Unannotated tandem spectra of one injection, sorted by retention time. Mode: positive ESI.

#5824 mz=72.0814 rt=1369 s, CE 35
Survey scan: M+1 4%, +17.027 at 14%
72.0815 <100>
57.0581 <9>
56.0503 <1>
55.0550 <25>
53.0394 <1>

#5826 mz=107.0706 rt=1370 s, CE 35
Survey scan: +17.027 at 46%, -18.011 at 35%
105.1383 <69>
91.0547 <100>
52.0580 <68>

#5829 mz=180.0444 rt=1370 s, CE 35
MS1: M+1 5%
174.9974 <21>
174.9850 <64>
157.0286 <10>
156.9870 <54>
152.0232 <25>
134.0126 <100>
116.0022 <39>
97.9918 <14>
75.8868 <2>
56.9656 <27>

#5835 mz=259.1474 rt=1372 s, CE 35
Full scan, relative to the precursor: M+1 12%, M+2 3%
250.9479 <89>
235.9507 <66>
230.9637 <60>
230.9435 <72>
218.8568 <88>
218.8444 <100>
212.9325 <55>
203.8634 <46>
114.0052 <45>
100.9585 <45>

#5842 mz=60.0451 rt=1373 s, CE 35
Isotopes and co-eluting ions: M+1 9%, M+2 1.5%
60.0815 <1>
60.0452 <100>

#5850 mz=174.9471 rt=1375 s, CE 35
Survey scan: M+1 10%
174.9472 <100>
151.9773 <3>
148.9438 <2>
138.0095 <2>
72.0654 <2>
70.0658 <3>
68.0486 <2>
61.9172 <2>

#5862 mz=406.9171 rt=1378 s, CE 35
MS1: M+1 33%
404.2323 <37>
354.8908 <100>
305.3256 <43>
300.8981 <80>
272.9048 <45>
228.9156 <70>
165.1763 <45>
128.9539 <66>
98.9252 <40>
96.0317 <37>
69.0586 <35>
62.0483 <41>

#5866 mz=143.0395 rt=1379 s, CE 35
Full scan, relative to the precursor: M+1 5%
143.0395 <3>
138.0342 <12>
120.0238 <100>
114.1154 <7>
100.1126 <4>
97.0081 <20>
95.0495 <5>

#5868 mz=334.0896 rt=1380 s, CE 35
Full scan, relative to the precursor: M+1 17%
329.0842 <6>
328.9243 <6>
324.0775 <4>
321.0766 <4>
311.0742 <8>
310.9145 <55>
308.8851 <5>
306.0682 <77>
304.0514 <12>
292.9026 <16>
288.0575 <100>
286.0417 <7>
284.9240 <7>
270.0465 <4>
234.9944 <3>
222.9111 <10>
129.8653 <3>
128.9536 <14>
111.8858 <4>
85.9214 <3>

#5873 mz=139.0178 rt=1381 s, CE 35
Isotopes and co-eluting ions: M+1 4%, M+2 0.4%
134.0125 <26>
116.0023 <29>
97.9919 <25>
70.0607 <9>
67.0974 <9>
62.0859 <9>
56.9656 <100>

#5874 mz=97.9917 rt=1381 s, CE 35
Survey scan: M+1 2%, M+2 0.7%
56.9656 <100>

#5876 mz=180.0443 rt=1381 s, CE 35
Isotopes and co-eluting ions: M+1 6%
174.9977 <20>
174.9849 <62>
157.0286 <8>
156.9869 <59>
152.0232 <26>
139.0178 <2>
134.0126 <100>
116.0022 <39>
97.9918 <13>
86.0218 <2>
56.9656 <21>

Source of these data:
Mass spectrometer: Q Exactive
Setting: Puget Sound seawater, 8 m depth, summer
Time: 24 hours
Treatment: 13C7,15N-labelled homarine
Method: HILIC positive mode DDA
Latitude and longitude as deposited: 48.15 N, 123.01 W
Material: marine particulate matter on filter
Dose: 90 nM
Title: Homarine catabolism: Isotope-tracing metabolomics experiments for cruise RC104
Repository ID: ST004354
